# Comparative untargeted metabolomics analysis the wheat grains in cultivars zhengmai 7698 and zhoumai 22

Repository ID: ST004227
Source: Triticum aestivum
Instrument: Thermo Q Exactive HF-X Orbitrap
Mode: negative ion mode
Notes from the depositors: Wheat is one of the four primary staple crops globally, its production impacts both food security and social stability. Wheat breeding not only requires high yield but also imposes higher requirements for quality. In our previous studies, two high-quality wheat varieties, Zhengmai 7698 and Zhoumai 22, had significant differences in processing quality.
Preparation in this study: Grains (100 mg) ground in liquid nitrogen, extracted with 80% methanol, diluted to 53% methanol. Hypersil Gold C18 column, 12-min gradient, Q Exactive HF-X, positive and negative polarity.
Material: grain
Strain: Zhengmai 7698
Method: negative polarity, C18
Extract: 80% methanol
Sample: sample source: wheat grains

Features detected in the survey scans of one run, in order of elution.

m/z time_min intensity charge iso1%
437.2761 5.61 1.2e7 1 24
337.1508 5.62 1.1e7 1 16
273.0169 5.64 8.3e6 - -
399.1664 5.65 3.9e7 1 22
373.1296 5.65 2.3e7 1 22
173.0813 5.65 1.1e7 - -
112.9845 5.67 2.2e7 - -
307.1401 5.68 5.6e7 1 15
131.0704 5.68 2.8e7 1 6
535.3131 5.69 3.1e7 1 25
261.1346 5.69 8.3e6 1 13
183.0658 5.70 1.8e7 1 11
365.1456 5.70 1.7e7 1 19
301.0720 5.71 1.1e7 1 18
195.1022 5.72 3.3e7 1 12
341.1026 5.72 1.1e7 1 25
263.0903 5.72 9.6e6 1 14
151.1120 5.72 8.6e6 - -
180.9887 5.74 2.1e7 - -
287.1503 5.74 1.4e7 1 16
259.0011 5.74 1.2e7 - -
225.0075 5.74 1.1e7 - -
244.9853 5.75 1.0e7 - -
170.9868 5.75 8.7e6 - -
533.2974 5.78 1.1e7 1 33
276.9917 5.78 9.0e6 - -
291.0075 5.79 1.3e7 - -
237.1132 5.80 7.0e7 1 13
149.0963 5.80 6.9e7 1 11
305.1009 5.80 2.7e7 1 15
186.9982 5.80 9.9e6 - -
133.0649 5.80 8.9e6 - -
239.1288 5.81 9.3e7 1 14
307.1165 5.81 1.6e7 1 17
195.1386 5.81 1.6e7 1 12
116.9946 5.81 8.3e6 - -
192.9888 5.82 1.4e7 - -
187.0971 5.83 1.1e8 1 10
209.0792 5.83 4.8e7 1 9
243.1238 5.83 1.1e7 1 12
277.0671 5.83 9.6e6 - -
343.2128 5.85 1.3e7 1 21
171.1020 5.86 1.8e7 1 9
228.9898 5.87 9.6e6 - -
393.2863 5.87 8.7e6 1 24
204.9889 5.88 1.2e7 - -
389.2550 5.90 1.4e7 1 23
218.9861 5.90 1.0e7 - -
298.9432 5.91 1.9e8 1 4
563.3444 5.91 1.7e7 1 31
323.0136 5.91 1.1e7 - -
247.0001 5.91 1.0e7 - -
421.2812 5.92 2.9e7 1 26
375.2757 5.93 1.2e7 1 25
521.3340 5.95 1.5e7 1 29
137.0235 5.95 8.7e6 - -
112.9845 5.96 2.9e7 - -
341.0042 5.96 1.1e7 - -
561.3286 5.96 9.8e6 - -
519.3180 5.97 3.2e7 1 26
517.3022 5.97 1.1e7 1 30
665.3764 5.98 9.7e6 1 39
308.9981 5.99 1.1e7 - -
145.0861 5.99 1.0e7 - -
355.0202 5.99 8.5e6 - -
663.3608 6.01 8.7e6 1 35
296.9972 6.02 9.2e6 - -
547.3495 6.04 1.5e7 1 29
264.9910 6.04 1.3e7 - -
373.0107 6.04 9.5e6 - -
307.1190 6.05 1.5e7 1 18
325.2023 6.11 1.1e7 1 20
223.0974 6.13 1.1e7 - -
112.9845 6.17 3.5e7 - -
268.9837 6.17 1.4e7 - -
327.2179 6.22 3.8e7 1 19
112.9845 6.22 3.7e7 - -
179.0708 6.22 1.1e7 - -
356.9986 6.22 8.3e6 - -
373.2599 6.24 2.2e7 1 22
215.1286 6.24 1.0e7 - -
256.9854 6.24 9.3e6 - -
405.2861 6.26 2.2e7 1 23
371.2442 6.26 1.2e7 - -
331.2493 6.28 3.9e7 1 21
403.2704 6.28 9.4e6 1 26
503.3234 6.29 2.5e7 1 29
501.3074 6.30 3.1e7 1 28
242.1761 6.30 1.4e7 1 16
112.9845 6.31 3.7e7 - -
227.1287 6.32 8.3e6 - -
289.1059 6.33 1.6e7 1 15
243.1002 6.33 1.1e7 - -
329.2336 6.35 5.3e7 1 20
397.2210 6.36 1.1e7 1 22
112.9844 6.37 3.6e7 - -
357.2649 6.37 2.9e7 1 23
305.1760 6.37 2.3e7 1 20
425.2526 6.37 9.5e6 1 21
374.2451 6.38 1.1e8 1 25
307.1916 6.38 3.3e7 1 20
420.2507 6.38 1.6e7 1 25
375.1790 6.38 1.0e7 1 22
431.1712 6.39 1.6e7 1 28
355.2493 6.40 1.7e7 1 21
193.0865 6.41 3.4e7 1 12
207.1023 6.41 2.9e7 1 13
318.9802 6.43 2.6e7 - -
287.2230 6.43 1.5e7 1 17
362.9701 6.43 1.0e7 - -
545.3337 6.44 1.1e7 1 36
261.1110 6.46 8.7e6 - -
239.1288 6.47 1.2e7 1 14
112.9845 6.48 3.9e7 - -
223.0282 6.50 1.2e7 - -
112.9845 6.57 3.9e7 - -
309.1711 6.61 1.6e7 1 19
313.2387 6.62 2.0e7 1 20
309.2074 6.64 5.6e7 1 19
377.1948 6.64 1.7e7 1 18
293.1762 6.65 1.2e7 1 18
311.2231 6.67 3.4e7 1 21
379.2107 6.67 9.1e6 1 24
112.9845 6.70 4.3e7 - -
307.1918 6.70 4.1e7 1 19
375.1792 6.70 8.8e6 1 19
368.9769 6.73 1.8e7 1 8
263.1654 6.76 1.7e7 1 19
112.9845 6.79 4.1e7 - -
112.9845 6.84 4.1e7 - -
285.1263 6.84 1.4e7 1 14
313.2387 6.92 1.4e8 1 20
381.2262 6.92 3.6e7 1 22
194.0818 6.93 3.1e7 1 11
112.9845 7.01 4.2e7 - -
311.2231 7.04 2.1e7 1 20
418.9739 7.06 1.6e7 1 8
112.9845 7.09 4.1e7 - -
491.2669 7.11 1.8e7 1 32
112.9845 7.16 4.3e7 - -
266.1036 7.19 1.2e7 1 15
313.2387 7.21 5.2e7 1 19
112.9845 7.21 4.5e7 - -
381.2262 7.21 1.2e7 1 23
233.1546 7.26 1.6e7 1 15
243.1965 7.35 1.9e7 1 17
112.9845 7.42 4.2e7 - -
112.9845 7.48 4.1e7 - -
243.1965 7.48 1.8e7 1 16
347.2228 7.52 1.5e7 1 21
293.2124 7.56 3.6e7 1 21
361.1999 7.56 1.3e7 1 22
112.9844 7.57 4.3e7 - -
295.2278 7.60 9.0e6 1 20
221.1544 7.61 1.1e7 1 15
112.9844 7.63 4.4e7 - -
804.5768 7.63 9.6e6 - -
269.2124 7.65 8.6e6 1 18
112.9845 7.69 4.3e7 - -
165.0401 7.71 1.8e7 1 4
112.9845 7.75 4.5e7 - -
250.1448 7.87 1.3e7 1 15
293.2124 7.87 3.8e7 1 20
295.2278 7.89 1.3e8 1 20
363.2154 7.89 3.9e7 1 23
431.2027 7.89 9.2e6 1 23
736.4932 7.91 1.7e7 - -
745.5034 7.91 1.0e7 - -
265.1479 7.92 4.3e8 1 13
333.1353 7.92 4.4e7 1 14
271.2278 7.93 2.7e7 1 17
619.4219 7.96 1.2e7 - -
174.9554 7.97 4.4e7 - -
110.9746 7.97 1.2e7 - -
112.9844 7.98 4.7e7 - -
269.2123 8.01 1.4e7 1 17
112.9844 8.09 4.8e7 - -
310.9311 8.11 9.8e6 - -
311.2229 8.12 1.0e7 1 20
378.9185 8.14 1.1e7 - -
339.2152 8.17 2.0e7 1 19
271.2279 8.18 6.3e7 1 17
242.9434 8.18 1.1e7 - -
112.9844 8.19 5.1e7 - -
375.3269 8.19 5.0e7 - -
311.2017 8.21 1.4e7 1 25
376.3303 8.22 1.4e7 - -
365.2309 8.34 6.8e7 1 22
501.2061 8.34 1.0e7 1 25
297.2435 8.35 2.4e8 1 19
309.1742 8.35 6.0e7 1 15
433.2183 8.35 1.6e7 1 21
311.1688 8.41 1.9e7 1 19
279.1636 8.45 2.0e7 1 14
562.3153 8.45 1.2e7 1 32
223.0280 8.47 1.8e7 - -
474.2627 8.48 2.8e7 1 25
239.0595 8.48 9.4e6 - -
723.3815 8.52 4.4e7 1 38
677.3757 8.52 3.5e7 1 34
769.5029 8.52 1.2e7 1 46
791.3688 8.52 1.0e7 1 35
559.3124 8.53 1.4e7 1 31
277.2172 8.54 8.7e6 1 18
353.2003 8.57 3.4e7 1 18
112.9844 8.59 5.0e7 - -
505.2574 8.65 1.5e7 1 27
829.5796 8.66 2.3e7 1 31
512.2993 8.66 1.2e7 1 25
768.5545 8.66 1.0e7 - -
630.3028 8.67 1.0e7 1 36
562.3152 8.68 7.4e7 1 29
502.2941 8.68 3.5e7 1 28
397.2264 8.70 1.7e7 1 21
723.3816 8.71 1.6e8 1 38
677.3758 8.71 1.2e8 1 37
791.3689 8.71 3.7e7 1 39
397.1350 8.71 1.9e7 1 17
859.3562 8.71 1.2e7 1 41
828.5751 8.74 5.1e7 - -
393.2759 8.74 1.3e7 1 24
441.2527 8.77 9.2e6 1 20
476.2782 8.79 7.5e7 1 27
544.2658 8.79 2.1e7 1 27
344.2805 8.85 1.1e7 1 21
561.3281 8.86 4.9e7 1 29
520.9102 8.90 2.2e7 - -
894.5483 8.90 1.4e7 1 52
656.8855 8.91 1.0e7 1 13
529.3023 8.91 8.5e6 1 31
595.2892 8.93 3.4e7 1 33
538.3150 8.97 8.6e6 1 28
564.3308 8.98 2.1e8 1 29
826.5612 8.98 1.1e8 1 51
504.3097 8.98 7.9e7 1 26
632.3184 8.98 2.8e7 1 29
700.3060 8.98 1.3e7 1 35
325.1842 8.99 2.1e7 1 20
995.6108 8.99 9.5e6 1 59
476.2782 9.00 5.7e8 1 26
544.2658 9.00 1.0e8 1 26
612.2533 9.00 2.9e7 1 29
766.5397 9.00 2.4e7 - -
680.2407 9.00 2.0e7 1 27
748.2282 9.00 1.1e7 1 30
520.2679 9.01 3.8e7 1 27
435.2104 9.01 1.1e7 1 29
542.2501 9.01 9.8e6 1 25
561.3281 9.03 2.2e8 1 31
279.2328 9.03 1.2e8 1 20
515.3223 9.03 3.8e7 1 30
490.2936 9.03 1.6e7 1 27
629.3156 9.03 8.5e6 1 36
293.1792 9.04 1.0e8 1 15
507.2726 9.04 6.4e7 1 28
699.3812 9.04 2.2e7 1 38
653.3756 9.04 1.8e7 1 36
361.1665 9.04 9.2e6 1 15
575.2601 9.04 9.2e6 1 27
767.5430 9.05 1.1e7 - -
579.2844 9.06 9.7e6 1 33
112.9844 9.11 5.2e7 - -
316.9479 9.11 5.0e7 1 6
384.9355 9.11 3.2e7 - -
452.9229 9.11 2.5e7 1 9
588.8979 9.11 1.9e7 - -
110.9745 9.11 1.2e7 - -
452.2783 9.12 1.6e7 1 24
526.3150 9.15 1.3e7 1 26
271.2278 9.16 1.2e7 1 20
700.3059 9.20 3.3e7 1 33
368.2804 9.20 1.8e7 1 22
564.3308 9.21 9.8e8 1 30
504.3097 9.21 5.1e8 1 28
632.3183 9.21 8.8e7 1 32
595.2890 9.21 8.0e7 1 33
1083.6628 9.21 5.2e7 1 58
279.2328 9.21 5.0e7 1 18
1219.6369 9.21 1.3e7 1 59
1345.8914 9.21 8.5e6 1 79
1151.6502 9.22 1.8e7 1 62
554.3020 9.22 9.4e6 1 26
223.0279 9.24 2.4e7 - -
239.0594 9.24 1.1e7 - -
768.2934 9.26 1.8e7 1 33
836.2806 9.26 1.2e7 1 32
770.6153 9.26 9.8e6 1 50
507.2727 9.32 2.4e8 1 27
575.2603 9.32 2.3e7 1 30
643.2480 9.32 8.4e6 1 24
520.2656 9.34 2.3e7 1 26
399.2750 9.34 1.4e7 1 25
452.2783 9.35 1.5e8 1 23
714.5085 9.35 5.2e7 1 45
822.5461 9.35 1.0e7 1 28
540.3308 9.38 7.4e7 1 27
480.3096 9.38 3.2e7 1 24
433.2360 9.38 3.0e7 1 25
537.3281 9.38 2.0e7 1 29
821.5429 9.38 1.9e7 - -
608.3185 9.38 8.8e6 1 31
110.9745 9.39 4.5e7 - -
445.3688 9.39 3.8e7 1 33
255.2328 9.39 2.4e7 1 18
607.4219 9.40 1.8e7 1 38
271.2279 9.48 9.9e7 1 17
112.9844 9.48 5.5e7 - -
381.3374 9.48 2.6e7 - -
339.2151 9.48 2.0e7 1 19
277.2172 9.49 6.3e7 1 19
345.2046 9.49 2.7e7 1 20
483.2728 9.51 3.0e7 1 25
112.9845 9.55 4.9e7 - -
478.2939 9.55 2.5e7 1 25
555.2843 9.55 1.3e7 1 28
566.3464 9.58 2.6e7 1 31
337.2055 9.58 9.5e6 1 19
506.3250 9.58 9.2e6 1 28
563.3435 9.60 1.1e7 1 19
540.3308 9.61 5.5e8 1 28
1035.6632 9.61 2.0e7 1 54
480.3095 9.62 3.1e8 1 26
608.3183 9.62 5.9e7 1 31
255.2327 9.62 2.8e7 1 16
676.3058 9.62 2.7e7 1 29
744.2935 9.62 1.6e7 1 32
812.2808 9.63 1.2e7 1 29
281.2484 9.63 9.4e6 - -
880.2681 9.63 8.9e6 1 29
985.6107 9.64 9.5e7 1 58
939.6055 9.64 4.8e7 1 58
339.1997 9.64 1.5e7 1 20
1053.5983 9.65 1.0e7 1 59
375.2751 9.67 1.0e7 1 22
571.2890 9.72 7.7e7 1 28
639.2767 9.73 8.5e6 1 28
415.2255 9.79 5.4e7 1 23
483.2144 9.79 1.0e7 1 23
551.2605 9.80 2.8e7 1 27
619.2480 9.80 9.5e6 1 25
112.9844 9.82 5.2e7 - -
253.2172 9.84 7.9e7 1 17
441.3009 9.84 1.0e7 1 34
483.2729 9.85 3.8e8 1 23
566.3465 9.85 7.0e7 1 32
506.3250 9.85 3.8e7 1 26
409.2361 9.85 1.9e7 1 22
392.3170 9.85 2.4e7 1 26
255.2327 9.85 2.0e7 1 17
770.6154 9.85 1.3e7 1 55
365.2462 9.85 1.0e7 1 24
426.3013 9.85 9.0e6 1 29
714.5086 9.86 2.1e8 1 44
375.2752 9.86 1.5e8 1 23
478.2939 9.86 4.3e7 1 24
343.2852 9.86 2.0e7 1 20
828.5754 9.86 1.9e7 1 44
311.2592 9.86 1.9e7 1 21
381.2316 9.86 1.8e7 1 21
745.5033 9.86 1.6e7 1 45
313.2749 9.86 1.2e7 1 23
509.2883 9.86 1.2e7 1 28
473.3275 9.86 1.1e7 1 33
766.5398 9.86 1.0e7 1 53
1000.7377 9.87 1.1e7 1 76
721.5032 9.87 1.0e7 1 40
830.5915 9.87 8.5e6 1 47
455.3167 9.88 1.6e7 1 35
860.5376 9.88 8.4e6 1 70
112.9843 9.90 5.0e7 - -
285.2435 9.91 1.7e7 1 19
724.8730 9.92 1.4e7 1 12
833.5195 9.93 1.7e8 1 49
859.5348 9.93 1.7e7 - -
165.0400 9.93 9.4e6 - -
110.9746 9.94 7.6e7 - -
241.2171 9.94 4.8e7 1 15
384.9353 9.94 4.7e7 1 7
520.9102 9.94 4.0e7 - -
588.8978 9.94 3.4e7 1 11
656.8855 9.94 2.2e7 1 12
115.9195 9.94 9.7e6 - -
792.8608 9.94 8.9e6 1 14
485.2827 9.95 2.6e8 1 32
452.9228 9.95 4.3e7 - -
581.5264 9.97 3.0e7 - -
687.1578 9.99 9.8e6 1 29
551.1828 10.00 2.4e7 1 23
799.5585 10.00 2.0e7 1 50
619.1704 10.00 1.4e7 1 24
582.5298 10.00 1.3e7 1 21
279.2329 10.01 1.1e9 1 20
325.2384 10.01 1.4e7 1 21
785.4179 10.01 1.3e7 1 44
347.2203 10.02 2.0e8 1 20
415.2079 10.02 4.8e7 1 22
581.4555 10.02 4.7e7 1 43
483.1953 10.02 3.1e7 1 26
717.4306 10.02 1.9e7 1 41
815.7619 10.02 1.1e7 1 64
